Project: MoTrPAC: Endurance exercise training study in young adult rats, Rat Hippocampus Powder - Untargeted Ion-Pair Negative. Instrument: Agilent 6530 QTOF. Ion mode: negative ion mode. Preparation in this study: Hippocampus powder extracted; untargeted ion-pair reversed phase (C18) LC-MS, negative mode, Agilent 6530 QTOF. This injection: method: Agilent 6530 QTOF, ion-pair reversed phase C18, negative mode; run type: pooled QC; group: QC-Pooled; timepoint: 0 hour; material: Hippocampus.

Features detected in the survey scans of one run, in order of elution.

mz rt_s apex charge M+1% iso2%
329.249 952 2.5e3 1 34 -
596.358 952 2.2e3 - - -
950.539 952 8.8e2 1 67 -
648.385 952 8.8e2 - - -
569.358 953 3.4e3 1 37 -
701.400 953 1.6e3 1 57 -
800.393 953 1.3e3 - - -
414.225 953 1.3e3 - - -
602.349 953 9.7e2 - - -
608.393 953 9.5e2 - - -
824.292 953 9.3e2 - - -
566.382 954 2.0e3 1 44 -
611.371 954 1.7e3 1 37 -
712.439 954 1.4e3 - - -
1032.366 954 1.3e3 1 72 -
728.598 954 1.1e3 - - -
751.417 954 1.0e3 - - -
297.154 955 1.6e3 - - -
904.552 955 1.4e3 - - -
914.513 955 9.1e2 - - -
715.416 956 3.1e3 1 65 20
907.529 956 2.2e3 - - -
305.249 956 1.6e3 - - -
948.528 956 9.0e2 - - -
610.372 957 2.0e3 - - -
790.587 957 1.2e3 - - -
897.494 957 1.1e3 - - -
481.125 957 9.7e2 - - -
914.238 957 9.1e2 - - -
905.196 958 3.3e3 1 43 -
552.353 958 3.2e3 1 26 -
562.313 958 2.9e3 1 41 -
1075.151 958 2.6e3 1 40 32
1160.131 958 2.0e3 - - -
727.592 958 1.7e3 - - -
829.263 958 1.2e3 - - -
744.286 958 9.8e2 - - -
990.176 959 3.0e3 1 30 -
465.322 959 2.8e3 - - -
562.356 959 2.0e3 - - -
732.617 959 1.3e3 1 57 -
886.573 959 9.9e2 - - -
644.316 959 9.7e2 - - -
900.518 959 9.3e2 - - -
1003.671 960 2.6e3 1 48 -
1088.650 960 2.0e3 1 50 -
1173.628 960 1.4e3 - - -
949.534 960 1.3e3 - - -
805.627 960 1.1e3 - - -
1051.519 960 9.2e2 - - -
561.359 960 9.0e2 - - -
752.332 961 2.6e3 - - -
283.265 961 1.5e3 - - -
574.336 961 1.3e3 - - -
848.539 961 9.4e2 - - -
1193.693 962 3.2e3 1 66 30
508.339 962 1.4e3 - - -
143.992 962 1.3e3 - - -
718.431 962 1.2e3 - - -
834.529 962 1.1e3 - - -
924.867 962 1.0e3 1 69 -
860.601 963 3.0e3 1 63 -
611.526 963 2.5e3 1 57 -
425.189 963 2.4e3 - - -
863.575 964 3.1e3 1 49 29
811.677 964 2.3e3 1 64 -
749.359 964 1.5e3 - - -
945.578 964 1.5e3 - - -
837.310 964 1.5e3 - - -
948.553 964 1.2e3 - - -
583.244 964 1.1e3 - - -
589.195 964 1.1e3 - - -
592.169 964 9.4e2 - - -
618.433 965 3.6e3 1 47 -
501.242 965 2.9e3 - - -
504.218 965 2.7e3 1 32 -
506.327 965 1.9e3 1 41 -
697.462 965 1.6e3 - - -
586.531 965 1.3e3 - - -
510.166 965 1.2e3 - - -
746.381 965 1.1e3 - - -
671.198 965 1.1e3 - - -
590.346 965 8.9e2 - - -
507.193 966 2.1e3 - - -
923.866 966 1.6e3 - - -
1097.219 966 1.2e3 - - -
591.303 966 1.1e3 - - -
608.392 967 3.6e3 1 36 -
586.220 967 1.7e3 - - -
866.302 967 1.4e3 1 41 -
905.544 968 9.7e2 - - -
696.343 969 2.4e3 - - -
609.486 969 1.3e3 - - -
932.533 969 1.1e3 - - -
732.454 970 1.5e3 - - -
854.627 970 1.4e3 - - -
951.277 970 1.2e3 - - -
545.286 970 1.2e3 - - -
584.342 970 1.1e3 - - -
566.101 970 9.1e2 - - -
413.268 971 2.8e3 1 29 -
641.475 971 1.5e3 1 50 -
669.460 971 1.5e3 - - -
644.447 971 1.3e3 1 66 -
909.537 971 9.9e2 - - -
830.627 971 9.7e2 - - -
498.245 971 9.4e2 - - -
667.489 972 4.1e3 1 47 -
451.203 972 3.5e3 1 28 -
670.464 972 3.4e3 1 44 -
416.242 972 3.0e3 1 34 -
611.544 972 1.7e3 - - -
612.235 972 1.6e3 - - -
463.161 972 1.4e3 - - -
720.481 972 1.0e3 - - -
749.492 972 8.8e2 - - -
527.258 973 2.6e3 - - -
530.233 973 2.2e3 - - -
533.206 973 1.8e3 - - -
1038.018 973 1.6e3 - - -
889.725 973 1.5e3 1 79 -
752.465 973 1.5e3 1 55 56
615.210 973 1.4e3 - - -
717.505 973 1.0e3 - - -
423.262 973 1.0e3 - - -
618.185 973 9.7e2 - - -
949.880 974 1.1e3 1 91 61
1027.858 974 1.0e3 - - -
396.146 975 9.9e2 - - -
669.452 975 8.9e2 - - -
997.737 976 9.4e2 - - -
578.350 977 1.8e3 - - -
898.508 977 1.3e3 - - -
549.292 978 4.2e3 1 33 -
634.269 978 2.6e3 - - -
804.225 978 2.4e3 1 38 -
435.288 978 2.3e3 1 46 -
719.247 978 2.1e3 1 46 -
889.202 978 1.9e3 1 45 -
546.319 978 1.7e3 1 34 -
1059.158 978 1.6e3 - - -
974.181 978 1.5e3 1 60 -
835.512 979 9.0e2 - - -
1122.996 980 1.7e3 1 40 -
875.531 980 1.1e3 - - -
1144.135 980 1.0e3 - - -
914.516 980 9.3e2 - - -
638.985 980 9.2e2 - - -
933.542 981 1.4e3 - - -
865.594 981 9.4e2 - - -
852.503 981 8.9e2 - - -
481.124 981 8.9e2 - - -
629.449 982 1.1e3 - - -
886.567 982 1.1e3 - - -
490.332 982 1.1e3 - - -
574.354 982 9.0e2 - - -
810.493 982 8.8e2 - - -
444.316 983 2.3e3 - - -
486.876 983 2.1e3 - - -
1049.011 983 2.0e3 - - -
890.530 983 9.9e2 - - -
884.611 983 9.9e2 - - -
316.922 984 1.6e3 - - -
477.951 984 9.5e2 - - -
1060.001 984 9.0e2 2 101 -
492.320 985 1.4e3 - - -
651.079 985 9.2e2 - - -
1124.207 985 9.1e2 - - -
1049.513 986 2.0e3 2 79 -
604.366 986 2.0e3 - - -
868.063 986 1.6e3 - - -
307.264 986 1.4e3 - - -
554.347 986 9.0e2 - - -
913.578 987 1.5e3 - - -
443.249 987 1.2e3 - - -
506.244 987 9.1e2 - - -
392.241 987 8.8e2 - - -
822.611 988 2.6e3 - - -
467.286 988 1.5e3 - - -
913.517 988 1.0e3 - - -
914.587 989 1.5e3 - - -
851.537 989 1.4e3 - - -
929.112 990 1.1e3 - - -
1039.230 990 9.8e2 - - -
861.506 991 2.1e3 1 52 26
886.564 991 1.4e3 - - -
269.248 991 1.3e3 - - -
354.227 991 9.7e2 - - -
1157.991 992 1.8e3 2 104 -
889.524 992 1.7e3 - - -
819.599 992 1.4e3 - - -
1083.025 993 4.1e3 2 101 -
589.392 993 1.2e3 - - -
812.505 993 1.2e3 1 52 -
312.171 993 1.0e3 - - -
892.543 993 9.3e2 - - -
1115.502 994 3.5e3 2 102 -
940.002 994 1.2e3 - - -
880.512 994 1.2e3 - - -
1136.502 994 1.0e3 2 124 -
768.530 994 9.9e2 - - -
1094.019 995 1.9e3 2 117 -
568.315 995 9.9e2 - - -
748.486 996 1.3e3 - - -
963.528 996 1.0e3 - - -
882.514 996 1.0e3 - - -
866.591 996 1.0e3 - - -
826.488 997 1.3e3 1 67 -
932.529 997 9.9e2 - - -
465.317 997 9.0e2 - - -
794.584 998 1.7e3 - - -
992.514 998 1.0e3 1 45 -
1041.041 998 1.0e3 - - -
459.328 999 1.2e3 - - -
828.506 999 1.0e3 - - -
706.547 999 9.4e2 - - -
879.517 999 9.3e2 - - -
830.518 1000 1.1e3 1 66 -
836.511 1000 1.1e3 1 52 -
852.514 1000 1.1e3 - - -
963.543 1000 9.5e2 - - -
805.567 1000 8.7e2 - - -
571.854 1001 3.7e3 - - -
907.538 1001 2.1e3 1 59 -
1050.484 1001 1.1e3 - - -
881.514 1001 1.0e3 1 70 -
572.314 1001 1.0e3 - - -
824.471 1001 8.9e2 - - -
900.524 1001 8.8e2 - - -
852.498 1002 1.1e3 - - -
821.034 1002 1.1e3 - - -
797.553 1003 9.8e2 - - -
417.323 1004 3.4e3 1 36 -
956.629 1004 1.2e3 - - -
494.330 1005 1.3e3 - - -
835.512 1005 1.2e3 - - -
737.528 1005 8.9e2 - - -
1161.477 1005 8.8e2 - - -
495.300 1006 9.8e2 - - -
822.569 1007 4.2e3 - - -
891.536 1007 2.0e3 - - -
879.522 1007 1.5e3 - - -
873.571 1007 1.3e3 - - -
958.631 1007 1.1e3 - - -
889.561 1007 9.5e2 - - -
706.552 1007 9.2e2 1 48 -
935.543 1008 1.4e3 - - -
848.521 1008 1.1e3 - - -
917.546 1008 1.1e3 - - -
889.541 1008 1.1e3 1 76 -
1132.493 1008 8.9e2 - - -
850.538 1009 2.9e3 - - -
935.525 1009 1.8e3 - - -
458.331 1009 1.3e3 - - -
410.162 1009 1.1e3 - - -
880.525 1011 1.6e3 - - -
867.583 1011 1.2e3 - - -
936.514 1011 9.4e2 - - -
832.537 1011 9.3e2 - - -
1190.447 1012 9.3e2 - - -
836.618 1013 9.5e2 - - -
852.500 1014 1.5e3 - - -
888.566 1014 1.4e3 - - -
1076.499 1014 1.2e3 - - -
1094.013 1014 1.2e3 2 84 -
991.523 1014 1.0e3 - - -
854.516 1014 9.8e2 - - -
1136.496 1014 9.3e2 1 53 -
729.594 1015 2.2e3 - - -
763.586 1015 1.8e3 - - -
901.582 1015 9.8e2 - - -
903.569 1015 9.5e2 - - -
776.585 1015 8.8e2 - - -
833.497 1016 1.3e3 1 62 -
484.277 1016 1.1e3 - - -
861.629 1016 1.1e3 - - -
794.542 1017 3.9e3 - - -
819.591 1017 3.2e3 1 50 -
903.468 1017 1.8e3 2 76 -
915.529 1017 1.0e3 - - -
595.994 1017 1.0e3 - - -
1133.447 1017 9.6e2 - - -
1018.010 1018 2.8e3 2 124 -
878.559 1018 1.5e3 - - -
758.577 1018 9.6e2 - - -
1039.017 1018 9.0e2 2 86 -
705.586 1019 1.3e3 - - -
1060.500 1019 9.8e2 2 191 -
1077.500 1019 9.4e2 - - -
1131.487 1019 9.3e2 - - -
956.642 1020 2.5e3 - - -
636.423 1020 1.1e3 - - -
1061.498 1020 1.1e3 - - -
886.574 1021 2.0e3 - - -
359.296 1021 1.8e3 - - -
507.280 1021 1.6e3 - - -
539.504 1021 1.3e3 - - -
639.400 1021 1.2e3 - - -
425.275 1022 3.2e3 1 38 -
895.771 1022 2.8e3 1 65 -
614.251 1022 2.6e3 - - -
756.499 1022 2.3e3 - - -
428.252 1022 2.3e3 1 42 -
652.501 1022 2.1e3 1 59 -
431.225 1022 1.6e3 - - -
760.482 1022 1.2e3 - - -
613.559 1023 3.7e3 1 49 -
1029.873 1023 3.5e3 1 76 50
649.526 1023 2.8e3 - - -
985.832 1023 2.5e3 1 74 26
753.523 1023 2.3e3 1 53 -
465.175 1023 2.0e3 - - -
510.254 1023 2.0e3 1 42 -
611.277 1023 1.5e3 - - -
873.776 1023 1.1e3 1 84 -
759.477 1023 1.1e3 - - -
508.278 1023 1.1e3 - - -
977.771 1023 1.0e3 - - -
1015.824 1023 1.0e3 1 99 -
897.628 1023 9.8e2 - - -
467.174 1023 9.7e2 - - -
1025.916 1023 9.1e2 - - -
696.251 1023 9.0e2 - - -
842.563 1023 9.0e2 - - -
535.223 1024 3.6e3 - - -
1011.859 1024 3.6e3 1 70 52
650.528 1024 1.9e3 1 55 -
620.201 1024 1.9e3 - - -
617.227 1024 1.7e3 - - -
734.506 1024 1.7e3 - - -
889.523 1024 1.7e3 1 75 -
513.227 1024 1.1e3 - - -
931.531 1025 1.7e3 - - -
538.197 1025 1.6e3 - - -
494.330 1025 1.2e3 - - -
814.529 1025 9.6e2 - - -
783.543 1025 9.5e2 - - -
810.497 1025 9.1e2 - - -
937.479 1026 1.3e3 - - -
731.531 1026 1.1e3 - - -
744.637 1026 1.0e3 - - -
623.572 1026 9.2e2 - - -
794.581 1027 2.8e3 - - -
947.970 1027 2.0e3 2 163 -
615.533 1027 1.3e3 - - -
846.778 1027 8.9e2 - - -
495.303 1028 1.2e3 - - -
572.313 1028 1.0e3 - - -
958.965 1029 2.2e3 2 99 -
842.580 1029 1.7e3 - - -
937.979 1029 1.6e3 - - -
957.475 1029 1.4e3 2 163 -
564.345 1030 2.3e3 1 43 -
394.258 1030 1.9e3 - - -
978.915 1030 1.7e3 - - -
593.551 1030 1.3e3 - - -
744.601 1030 1.1e3 - - -
1105.038 1031 3.4e3 1 79 -
391.284 1031 2.1e3 1 41 -
1180.502 1031 2.0e3 - - -
476.262 1031 1.3e3 - - -
866.525 1031 1.1e3 - - -
1158.008 1031 9.7e2 2 156 -
977.913 1032 1.5e3 - - -
838.569 1032 1.2e3 - - -
852.511 1032 1.1e3 - - -
1161.001 1032 1.1e3 - - -
898.613 1032 9.4e2 - - -
826.595 1032 9.2e2 - - -
947.587 1032 8.9e2 - - -
446.331 1033 3.1e3 - - -
1115.021 1033 2.3e3 2 88 -
812.516 1033 1.0e3 - - -
957.627 1034 2.1e3 - - -
820.616 1034 2.0e3 - - -
1180.001 1034 1.5e3 1 88 -
778.586 1034 1.1e3 - - -
626.548 1034 1.0e3 - - -
882.519 1034 1.0e3 - - -
813.597 1034 1.0e3 - - -
409.311 1035 3.1e3 1 32 -
1160.498 1035 2.3e3 - - -
713.623 1035 1.3e3 - - -
863.610 1035 1.1e3 - - -
780.567 1036 1.3e3 - - -
606.383 1036 9.3e2 - - -
1013.506 1036 9.2e2 - - -
898.608 1036 1.4e3 - - -
851.534 1036 1.2e3 - - -
557.324 1036 9.6e2 - - -
472.346 1037 2.9e3 - - -
813.585 1037 1.2e3 - - -
855.582 1037 9.7e2 - - -
705.577 1038 2.0e3 - - -
473.350 1038 1.5e3 - - -
838.558 1038 1.4e3 - - -
1077.037 1039 1.8e3 2 65 -
960.606 1039 1.3e3 - - -
799.531 1039 1.0e3 - - -
848.566 1039 9.9e2 - - -
